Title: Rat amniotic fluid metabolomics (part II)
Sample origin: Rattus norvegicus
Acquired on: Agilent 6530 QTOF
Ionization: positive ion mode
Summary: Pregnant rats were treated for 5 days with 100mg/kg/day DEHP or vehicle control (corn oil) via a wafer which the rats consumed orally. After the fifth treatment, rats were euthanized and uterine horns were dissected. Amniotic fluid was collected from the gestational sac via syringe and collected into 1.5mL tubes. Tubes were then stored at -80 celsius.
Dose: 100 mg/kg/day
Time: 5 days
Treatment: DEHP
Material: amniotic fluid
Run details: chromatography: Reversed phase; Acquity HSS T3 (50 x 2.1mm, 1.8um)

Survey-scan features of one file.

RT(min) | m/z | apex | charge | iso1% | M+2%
22.11 | 309.237 | 1.8e4 | - | - | -
22.11 | 324.258 | 1.1e4 | - | - | -
22.11 | 524.275 | 1.1e4 | - | - | -
22.11 | 419.277 | 1.1e4 | 1 | 34 | -
22.13 | 496.341 | 5.5e4 | 1 | 27 | 6
22.13 | 267.649 | 4.6e4 | 2 | 30 | -
22.13 | 339.223 | 1.4e4 | 1 | 21 | -
22.15 | 463.304 | 1.2e4 | 1 | 29 | -
22.17 | 507.330 | 1.3e4 | 1 | 35 | -
22.18 | 551.356 | 1.1e4 | 1 | 34 | -
22.19 | 385.158 | 1.5e4 | 1 | 23 | -
22.20 | 595.382 | 1.0e4 | 1 | 33 | -
22.21 | 141.959 | 3.6e4 | - | - | -
22.21 | 639.409 | 9.1e3 | 1 | 35 | 12
22.25 | 518.323 | 5.2e5 | 1 | 26 | 5
22.25 | 496.341 | 4.7e5 | 1 | 25 | 5
22.25 | 267.648 | 3.2e5 | 2 | 28 | -
22.25 | 515.312 | 6.5e4 | 2 | 55 | -
22.25 | 580.293 | 2.3e4 | 1 | 34 | 10
22.25 | 104.107 | 2.0e4 | - | - | -
22.25 | 276.634 | 1.9e4 | 2 | 28 | -
22.25 | 297.148 | 1.8e4 | 2 | 33 | -
22.25 | 586.309 | 1.2e4 | 1 | 35 | -
22.25 | 576.280 | 1.0e4 | - | - | -
22.25 | 526.302 | 9.9e3 | 2 | 48 | -
22.25 | 524.301 | 9.8e3 | 2 | 52 | -
22.25 | 534.293 | 9.6e3 | 1 | 43 | 29
22.26 | 309.624 | 1.4e4 | 2 | 34 | -
22.26 | 275.634 | 1.3e4 | - | - | -
22.26 | 534.297 | 8.8e3 | 1 | 47 | 32
22.27 | 454.294 | 1.7e4 | 1 | 27 | -
22.27 | 544.335 | 1.6e4 | 1 | 31 | -
22.27 | 522.354 | 1.5e4 | - | - | -
22.27 | 246.624 | 1.4e4 | 2 | 28 | -
22.28 | 297.241 | 2.3e4 | 1 | 22 | -
22.28 | 280.656 | 1.4e4 | 2 | 35 | -
22.30 | 351.252 | 1.8e4 | 1 | 25 | 15
22.30 | 341.266 | 1.8e4 | - | - | -
22.32 | 376.319 | 2.4e4 | 1 | 30 | -
22.32 | 483.380 | 1.3e4 | 1 | 35 | -
22.32 | 337.262 | 9.9e3 | - | - | -
22.33 | 385.292 | 2.2e4 | 1 | 20 | -
22.35 | 429.319 | 2.4e4 | - | - | -
22.35 | 374.303 | 4.1e4 | 1 | 25 | -
22.36 | 473.345 | 2.0e4 | 1 | 25 | -
22.37 | 517.372 | 1.5e4 | - | - | -
22.37 | 292.655 | 1.2e4 | - | - | -
22.38 | 280.656 | 1.0e5 | 2 | 29 | -
22.38 | 522.357 | 1.0e5 | 1 | 29 | 6
22.38 | 544.338 | 9.3e4 | 1 | 27 | -
22.38 | 546.354 | 1.3e4 | 1 | 29 | -
22.38 | 561.397 | 1.2e4 | 1 | 33 | -
22.38 | 289.643 | 1.1e4 | 2 | 37 | -
22.39 | 480.310 | 1.7e4 | - | - | -
22.39 | 259.632 | 1.5e4 | 2 | 25 | -
22.39 | 605.423 | 1.0e4 | 1 | 47 | -
22.40 | 649.450 | 8.6e3 | 1 | 31 | -
22.41 | 302.246 | 2.9e4 | - | - | -
22.42 | 280.263 | 9.6e3 | - | - | -
22.44 | 313.171 | 1.6e4 | - | - | -
22.44 | 365.194 | 1.4e4 | - | - | -
22.44 | 324.163 | 1.1e4 | - | - | -
22.45 | 308.190 | 1.2e5 | - | - | -
22.45 | 367.191 | 8.2e4 | - | - | -
22.45 | 267.163 | 7.3e4 | 1 | 16 | -
22.45 | 369.188 | 3.3e4 | 1 | 26 | -
22.45 | 309.200 | 2.7e4 | - | - | -
22.45 | 495.371 | 2.0e4 | 1 | 38 | -
22.45 | 154.599 | 1.8e4 | - | - | -
22.45 | 326.167 | 1.8e4 | - | - | -
22.45 | 425.270 | 1.5e4 | - | - | -
22.46 | 377.267 | 9.8e4 | 1 | 24 | 7
22.46 | 401.267 | 6.3e4 | 1 | 25 | 6
22.47 | 197.120 | 1.1e4 | 2 | 28 | -
22.49 | 256.264 | 2.4e4 | 1 | 18 | -
22.49 | 278.246 | 2.2e4 | - | - | -
22.50 | 351.252 | 4.5e4 | 1 | 24 | -
22.51 | 354.410 | 1.1e4 | 1 | 29 | -
22.52 | 378.333 | 2.0e4 | - | - | -
22.53 | 305.246 | 3.4e4 | 1 | 21 | -
22.53 | 311.255 | 1.4e4 | 1 | 18 | -
22.55 | 355.281 | 1.6e4 | - | - | -
22.56 | 335.258 | 3.8e4 | 1 | 22 | -
22.56 | 399.307 | 2.2e4 | 1 | 22 | -
22.56 | 610.576 | 1.1e4 | 1 | 43 | -
22.56 | 281.663 | 1.1e4 | - | - | -
22.56 | 334.209 | 1.0e4 | - | - | -
22.56 | 524.370 | 9.0e3 | 1 | 39 | -
22.57 | 293.180 | 2.5e4 | 1 | 21 | -
22.57 | 443.335 | 2.3e4 | 1 | 25 | -
22.57 | 352.181 | 1.1e4 | - | - | -
22.58 | 487.361 | 2.1e4 | 1 | 29 | -
22.58 | 531.386 | 1.9e4 | 1 | 32 | -
22.58 | 481.365 | 1.2e4 | - | - | -
22.59 | 575.413 | 1.7e4 | 1 | 31 | -
22.59 | 619.440 | 1.4e4 | 1 | 37 | 11
22.60 | 181.130 | 1.2e4 | 2 | 26 | -
22.60 | 663.466 | 1.0e4 | 1 | 40 | -
22.60 | 304.262 | 2.0e5 | - | - | -
22.60 | 282.279 | 1.1e5 | 1 | 21 | 2
22.60 | 353.267 | 7.5e4 | 1 | 21 | -
22.60 | 269.227 | 3.1e4 | 1 | 21 | -
22.60 | 286.229 | 2.8e4 | - | - | -
22.60 | 160.617 | 1.9e4 | 2 | 23 | -
22.60 | 322.208 | 1.5e4 | - | - | -
22.60 | 185.117 | 1.4e4 | 2 | 24 | -
22.60 | 287.235 | 1.4e4 | 1 | 17 | -
22.60 | 366.236 | 1.3e4 | - | - | -
22.60 | 281.180 | 1.0e4 | - | - | -
22.62 | 376.319 | 2.9e4 | 1 | 29 | -
22.65 | 281.663 | 7.7e4 | 2 | 30 | -
22.65 | 260.640 | 1.5e4 | 2 | 34 | -
22.65 | 546.354 | 9.5e4 | 1 | 27 | 6
22.65 | 524.372 | 8.6e4 | 1 | 30 | 6
22.65 | 482.325 | 2.0e4 | - | - | -
22.65 | 638.608 | 1.7e4 | 1 | 42 | 13
22.66 | 445.783 | 3.0e4 | 2 | 58 | -
22.67 | 329.247 | 1.2e5 | 1 | 25 | 4
22.67 | 184.101 | 2.7e4 | 2 | 24 | -
22.67 | 695.435 | 2.3e4 | 1 | 48 | 18
22.68 | 367.195 | 1.5e5 | 1 | 23 | 4
22.68 | 385.168 | 5.3e4 | 1 | 26 | 41
22.68 | 373.212 | 3.6e4 | - | - | -
22.69 | 305.250 | 5.9e4 | 1 | 20 | -
22.69 | 671.436 | 1.6e4 | 1 | 47 | -
22.70 | 379.282 | 1.6e5 | 1 | 23 | -
22.70 | 343.195 | 7.6e4 | 1 | 22 | -
22.70 | 385.274 | 3.7e4 | 1 | 23 | -
22.70 | 361.168 | 3.2e4 | - | - | -
22.70 | 172.101 | 2.2e4 | 2 | 23 | -
22.70 | 647.436 | 1.1e4 | - | - | -
22.70 | 198.127 | 1.1e4 | 2 | 19 | -
22.70 | 319.195 | 6.6e4 | - | - | -
22.70 | 455.314 | 1.2e4 | 1 | 35 | -
22.70 | 309.237 | 8.8e3 | - | - | -
22.71 | 337.169 | 2.8e4 | 1 | 21 | 42
22.71 | 160.101 | 1.1e4 | - | - | -
22.73 | 337.269 | 1.8e4 | - | - | -
22.73 | 325.270 | 1.7e4 | - | - | -
22.74 | 481.365 | 1.1e4 | - | - | -
22.74 | 429.299 | 9.6e3 | 1 | 33 | -
22.75 | 369.299 | 1.9e4 | 1 | 21 | -
22.75 | 457.342 | 3.9e4 | 1 | 28 | -
22.75 | 413.323 | 2.5e4 | 1 | 26 | -
22.75 | 501.376 | 2.3e4 | 1 | 32 | -
22.76 | 545.402 | 2.1e4 | 1 | 35 | -
22.76 | 589.428 | 1.7e4 | 1 | 39 | -
22.76 | 633.454 | 1.5e4 | 1 | 41 | 12
22.76 | 677.481 | 1.1e4 | 1 | 57 | -
22.77 | 213.639 | 2.1e4 | 2 | 29 | -
22.77 | 206.632 | 1.7e4 | 2 | 32 | -
22.78 | 408.308 | 4.5e4 | - | - | -
22.80 | 385.238 | 1.4e4 | 1 | 27 | -
22.80 | 405.299 | 1.1e4 | - | - | -
22.81 | 406.328 | 1.4e4 | 1 | 30 | -
22.83 | 336.222 | 2.5e5 | 1 | 20 | 3
22.83 | 295.195 | 2.2e5 | 1 | 17 | 3
22.83 | 395.222 | 1.4e5 | 1 | 23 | 39
22.83 | 551.436 | 7.2e4 | 1 | 37 | 9
22.83 | 301.212 | 3.3e4 | - | - | -
22.83 | 845.624 | 2.8e4 | 1 | 52 | 17
22.83 | 341.202 | 2.1e4 | 1 | 21 | -
22.83 | 635.392 | 1.5e4 | 1 | 40 | -
22.83 | 393.223 | 1.4e4 | - | - | -
22.83 | 379.220 | 1.4e4 | - | - | -
22.83 | 363.186 | 1.0e4 | - | - | -
22.83 | 352.196 | 9.9e3 | - | - | -
22.83 | 189.128 | 9.2e3 | 2 | 32 | -
22.83 | 379.278 | 8.7e3 | - | - | -
22.84 | 408.310 | 1.6e5 | 1 | 24 | 3
22.84 | 168.614 | 3.3e4 | 2 | 21 | -
22.84 | 354.198 | 3.1e4 | - | - | -
22.84 | 221.175 | 2.4e4 | - | - | -
22.84 | 250.178 | 2.3e4 | - | - | -
22.84 | 228.196 | 1.8e4 | - | - | -
22.84 | 356.192 | 1.2e4 | - | - | -
22.84 | 266.174 | 1.1e4 | 1 | 24 | -
22.84 | 362.304 | 1.1e4 | - | - | -
22.84 | 222.182 | 9.1e3 | - | - | -
22.84 | 355.206 | 8.8e3 | - | - | -
22.84 | 327.222 | 8.6e3 | - | - | -
22.85 | 306.277 | 2.0e4 | - | - | -
22.85 | 369.211 | 1.9e4 | 1 | 33 | -
22.85 | 284.295 | 1.8e4 | 1 | 23 | -
22.85 | 399.219 | 1.0e4 | 1 | 20 | -
22.85 | 356.290 | 9.2e3 | 1 | 29 | -
22.89 | 365.268 | 7.8e4 | 1 | 23 | -
22.90 | 339.285 | 1.1e4 | - | - | -
22.90 | 691.497 | 1.0e4 | 1 | 41 | 17
22.90 | 181.623 | 1.0e4 | 2 | 27 | -
22.90 | 364.214 | 9.6e3 | - | - | -
22.91 | 332.293 | 1.5e5 | 1 | 23 | 4
22.91 | 321.211 | 1.1e5 | 1 | 19 | -
22.91 | 380.211 | 5.9e4 | 1 | 25 | 43
22.91 | 310.310 | 5.0e4 | 1 | 22 | 4
22.91 | 362.237 | 3.2e4 | - | - | -
22.91 | 603.456 | 2.8e4 | 1 | 42 | 12
22.91 | 559.418 | 1.8e4 | 1 | 37 | -
22.91 | 383.313 | 1.6e4 | 1 | 24 | -
22.91 | 339.186 | 1.5e4 | - | - | -
22.91 | 327.228 | 1.3e4 | 1 | 24 | -
22.91 | 647.473 | 1.3e4 | 1 | 60 | 23
22.92 | 381.297 | 3.6e4 | 1 | 27 | -
22.92 | 471.366 | 2.0e4 | 1 | 27 | -
22.92 | 515.392 | 2.0e4 | 1 | 30 | -
22.92 | 174.632 | 9.3e3 | - | - | -
22.93 | 563.266 | 1.9e4 | 1 | 41 | -
22.95 | 371.227 | 3.0e4 | 1 | 25 | -
22.95 | 389.200 | 1.7e4 | 1 | 23 | 42
22.95 | 186.117 | 1.2e4 | 2 | 27 | -
22.95 | 349.272 | 9.5e3 | - | - | -
22.97 | 193.126 | 9.5e3 | - | - | -
23.00 | 309.211 | 1.5e4 | - | - | -
23.00 | 409.239 | 1.2e4 | - | - | -
23.00 | 350.240 | 1.2e4 | - | - | -
23.01 | 358.309 | 5.7e4 | 1 | 22 | -
23.01 | 336.325 | 1.1e4 | - | - | -
23.07 | 365.247 | 7.7e4 | 1 | 26 | -
23.07 | 191.109 | 4.2e4 | 2 | 26 | -
23.07 | 343.264 | 3.0e4 | - | - | -
23.08 | 413.268 | 2.4e5 | 1 | 25 | 4
23.08 | 391.286 | 1.3e4 | 1 | 28 | -
23.08 | 436.342 | 1.3e4 | 1 | 33 | -
23.10 | 393.299 | 3.6e4 | 1 | 27 | 8
23.11 | 179.109 | 1.0e5 | 2 | 23 | -
23.11 | 319.264 | 1.0e5 | 1 | 21 | -
23.11 | 341.246 | 2.6e4 | 1 | 26 | -
23.11 | 338.238 | 1.7e4 | 2 | 41 | -
23.15 | 167.109 | 2.1e4 | 2 | 19 | -
23.16 | 483.347 | 1.1e4 | 1 | 27 | -
23.17 | 423.253 | 1.2e5 | 1 | 25 | 41
23.17 | 382.228 | 2.8e4 | - | - | -
23.17 | 384.223 | 1.1e4 | - | - | -
23.18 | 323.227 | 1.4e5 | 1 | 19 | 3
23.18 | 364.253 | 1.2e5 | 1 | 23 | 5
23.18 | 329.244 | 3.0e4 | 1 | 23 | -
23.18 | 607.497 | 2.9e4 | 1 | 42 | -
23.18 | 407.252 | 1.7e4 | 1 | 36 | -
23.18 | 629.480 | 1.2e4 | 1 | 41 | -
23.18 | 369.233 | 1.1e4 | 1 | 24 | -
23.19 | 182.630 | 2.4e4 | 2 | 29 | -
23.23 | 583.256 | 1.9e4 | 1 | 54 | -
23.23 | 645.293 | 1.8e4 | 1 | 42 | 12
23.23 | 613.267 | 1.0e4 | 1 | 44 | -
23.24 | 360.325 | 1.2e6 | 1 | 24 | 3
23.24 | 338.343 | 4.8e5 | 1 | 22 | 3
23.24 | 188.648 | 7.9e4 | 2 | 26 | -
23.24 | 675.678 | 6.9e4 | 1 | 47 | 12
23.24 | 422.295 | 5.3e4 | - | - | -
23.24 | 209.161 | 3.4e4 | 2 | 27 | -
23.24 | 394.263 | 2.8e4 | 1 | 28 | 43
23.24 | 357.316 | 2.3e4 | 2 | 51 | -
23.24 | 383.400 | 1.8e4 | 1 | 27 | 6
23.24 | 697.658 | 1.6e4 | 1 | 55 | 15
23.24 | 433.265 | 1.6e4 | 1 | 37 | -
23.24 | 440.268 | 1.1e4 | - | - | -
23.25 | 369.381 | 1.3e4 | 1 | 30 | -
23.26 | 441.332 | 1.3e4 | - | - | -
23.29 | 367.262 | 8.7e3 | 1 | 31 | -
23.33 | 175.623 | 4.3e4 | 2 | 22 | -
23.33 | 155.111 | 1.2e4 | 2 | 20 | -
23.33 | 463.355 | 9.0e3 | 1 | 41 | -
23.35 | 554.372 | 8.6e3 | 2 | 58 | -
23.35 | 532.359 | 9.2e3 | 2 | 56 | -
23.40 | 441.300 | 2.5e4 | 1 | 30 | 7
23.43 | 168.117 | 1.7e4 | 2 | 22 | -
23.43 | 188.632 | 1.6e4 | 2 | 24 | -
23.53 | 485.361 | 1.9e4 | 1 | 30 | -
23.57 | 340.358 | 1.1e4 | 1 | 24 | -
23.58 | 362.340 | 2.3e4 | 1 | 26 | -
23.64 | 388.356 | 2.3e4 | 1 | 29 | -
23.70 | 370.257 | 1.7e4 | 2 | 43 | -
23.71 | 701.561 | 9.6e3 | 1 | 45 | 16
23.72 | 469.336 | 1.3e4 | 1 | 32 | 8
23.79 | 127.956 | 8.9e3 | - | - | -
23.82 | 469.366 | 1.4e5 | 1 | 33 | 6
23.82 | 429.373 | 1.1e4 | 1 | 34 | 12
23.83 | 189.638 | 2.3e4 | 2 | 25 | -
23.86 | 553.391 | 2.0e4 | 1 | 33 | 11
23.86 | 127.966 | 8.6e3 | - | - | -
23.87 | 722.556 | 3.2e4 | 1 | 48 | 13
23.95 | 695.575 | 8.9e4 | 1 | 51 | 14
24.02 | 380.252 | 8.8e3 | 2 | 49 | -
24.03 | 725.558 | 2.5e5 | 1 | 42 | 10
24.03 | 371.265 | 1.4e5 | 2 | 42 | -
24.03 | 703.575 | 1.1e5 | 1 | 42 | 10
24.03 | 413.242 | 1.5e4 | 2 | 48 | -
24.03 | 722.546 | 1.5e4 | 2 | 82 | -
24.03 | 400.765 | 1.4e4 | 2 | 40 | -
24.03 | 787.527 | 1.2e4 | 1 | 50 | 20
24.03 | 793.543 | 1.2e4 | 1 | 46 | -
24.05 | 852.552 | 1.3e4 | 1 | 53 | -
24.11 | 728.523 | 3.3e4 | 1 | 45 | 14
24.11 | 372.747 | 3.3e4 | 2 | 47 | -
24.11 | 706.540 | 2.6e4 | 1 | 46 | 13
24.16 | 141.963 | 9.4e3 | - | - | -
24.18 | 127.956 | 9.0e3 | - | - | -
24.22 | 385.754 | 4.3e4 | 2 | 44 | -
24.23 | 732.554 | 3.5e4 | 1 | 43 | 14
24.24 | 754.536 | 6.3e4 | 1 | 43 | 12
24.25 | 372.273 | 2.6e4 | - | - | -
24.25 | 727.572 | 2.6e4 | 1 | 42 | -
24.25 | 705.592 | 1.8e4 | 1 | 44 | 13
24.27 | 828.551 | 1.9e4 | 1 | 49 | 16
24.28 | 422.761 | 1.2e4 | 2 | 52 | -
24.35 | 804.552 | 1.9e5 | 1 | 48 | 14
24.35 | 782.570 | 8.9e4 | 1 | 48 | 13
24.35 | 410.762 | 7.3e4 | 2 | 50 | -
24.35 | 872.539 | 1.2e4 | 1 | 57 | -
24.35 | 862.510 | 1.0e4 | 1 | 54 | 56
24.35 | 478.331 | 9.1e3 | 1 | 30 | -
24.37 | 750.585 | 1.3e4 | 1 | 51 | 13
24.38 | 560.503 | 2.2e4 | 1 | 37 | -
24.40 | 780.553 | 7.8e4 | 1 | 46 | -
24.40 | 758.571 | 4.2e4 | 1 | 51 | 15
24.41 | 398.763 | 4.0e4 | 2 | 53 | -
24.46 | 402.748 | 1.1e4 | 2 | 46 | -
24.47 | 830.568 | 1.9e4 | 1 | 56 | 18
24.47 | 423.770 | 1.8e4 | 2 | 53 | -
24.48 | 808.586 | 1.7e4 | 1 | 49 | 19
24.51 | 430.380 | 2.6e4 | - | - | -
24.51 | 429.373 | 2.5e4 | - | - | -
24.51 | 431.386 | 1.3e4 | 1 | 24 | -
24.52 | 452.363 | 3.1e4 | 1 | 33 | 5
24.52 | 748.528 | 1.4e4 | 1 | 54 | -
24.53 | 393.741 | 1.5e4 | 2 | 53 | -
24.53 | 497.397 | 1.1e4 | 1 | 33 | -
24.58 | 127.956 | 9.2e3 | - | - | -
24.59 | 753.589 | 5.0e4 | 1 | 47 | 12
24.59 | 731.606 | 3.3e4 | 1 | 46 | 13
24.59 | 784.584 | 1.0e4 | - | - | -
24.61 | 806.565 | 2.1e4 | 1 | 50 | -
24.61 | 385.281 | 1.6e4 | 2 | 52 | -
24.61 | 830.568 | 1.5e4 | 1 | 54 | -
24.61 | 562.518 | 1.4e4 | 1 | 40 | 11
24.61 | 695.574 | 1.4e5 | 1 | 52 | 14
24.61 | 369.352 | 6.5e4 | 1 | 29 | 5
24.61 | 881.757 | 2.8e4 | 1 | 58 | 21
24.61 | 724.528 | 1.9e4 | 1 | 47 | 14
24.61 | 788.554 | 1.6e4 | 1 | 54 | 22
24.61 | 381.741 | 1.4e4 | 2 | 53 | -
24.61 | 746.512 | 9.3e3 | 1 | 67 | -
24.67 | 814.536 | 1.3e4 | - | - | -
24.68 | 756.553 | 2.0e5 | 1 | 44 | 12
24.68 | 734.570 | 6.9e4 | 1 | 43 | 11
24.68 | 824.539 | 1.4e4 | 1 | 47 | -
24.69 | 386.762 | 4.0e4 | 2 | 48 | -
24.75 | 127.956 | 9.1e3 | - | - | -
24.77 | 790.571 | 1.3e4 | 1 | 49 | -
24.81 | 782.569 | 2.7e5 | 1 | 46 | 12
24.81 | 850.555 | 1.7e4 | 1 | 50 | -
24.81 | 400.771 | 1.2e4 | 2 | 24 | -
24.81 | 779.563 | 9.9e3 | 2 | 91 | -
24.82 | 760.586 | 1.2e5 | 1 | 47 | 12
24.82 | 399.770 | 8.7e4 | 2 | 47 | -
24.82 | 783.064 | 2.0e4 | - | - | -
24.82 | 840.530 | 1.5e4 | 1 | 51 | 47
24.82 | 478.330 | 1.2e4 | 1 | 33 | -
24.86 | 755.602 | 8.6e3 | - | - | -
24.90 | 816.586 | 1.3e4 | 1 | 53 | 18
24.91 | 856.585 | 1.4e4 | 1 | 58 | -
24.92 | 695.573 | 4.9e4 | 1 | 53 | 14
24.97 | 768.555 | 1.1e4 | 1 | 53 | -
24.98 | 403.754 | 1.2e4 | 2 | 47 | -
25.01 | 832.584 | 2.2e5 | 1 | 52 | 14
25.01 | 810.601 | 9.6e4 | 1 | 49 | 14
25.01 | 424.778 | 5.6e4 | 2 | 53 | -
25.01 | 900.569 | 1.2e4 | 1 | 54 | -
25.01 | 890.540 | 1.2e4 | 1 | 57 | 49
25.01 | 833.079 | 1.2e4 | - | - | -
25.05 | 778.616 | 9.1e3 | 1 | 52 | 19
25.06 | 588.533 | 9.7e3 | 1 | 43 | 13
25.07 | 808.583 | 7.9e4 | 1 | 47 | -
25.07 | 786.601 | 3.5e4 | 1 | 49 | 14
25.07 | 412.778 | 3.2e4 | 2 | 51 | -
25.16 | 687.497 | 2.2e4 | 1 | 49 | 14
25.24 | 407.757 | 1.1e4 | 2 | 57 | -
25.24 | 776.560 | 9.4e3 | 1 | 53 | 20
25.26 | 663.496 | 3.0e4 | 1 | 44 | 12
25.26 | 127.956 | 8.6e3 | - | - | -
25.27 | 613.480 | 1.1e4 | 1 | 40 | 11
25.29 | 695.574 | 4.9e4 | 1 | 51 | -
25.31 | 392.780 | 1.0e4 | 2 | 54 | -
25.31 | 746.606 | 1.3e4 | 1 | 56 | 14
25.32 | 768.588 | 1.7e4 | 1 | 49 | 16
25.33 | 127.956 | 9.0e3 | - | - | -
25.34 | 639.496 | 1.7e4 | 1 | 41 | 12
25.38 | 685.437 | 1.5e5 | 1 | 46 | 11
25.38 | 708.512 | 2.8e4 | 1 | 48 | 16
25.38 | 736.544 | 1.8e4 | 1 | 51 | 15
25.38 | 663.459 | 1.4e4 | 1 | 42 | 12
25.38 | 392.230 | 1.2e4 | - | - | -
25.44 | 537.395 | 1.0e4 | 1 | 37 | 17
25.45 | 762.602 | 1.2e4 | 1 | 47 | 16
25.46 | 400.778 | 1.3e4 | 2 | 53 | -
25.46 | 784.583 | 9.7e3 | - | - | -
25.47 | 589.481 | 1.5e4 | 1 | 41 | 12
25.54 | 127.964 | 9.8e3 | - | - | -
25.56 | 127.957 | 9.7e3 | - | - | -
25.64 | 413.785 | 2.0e4 | 2 | 53 | -
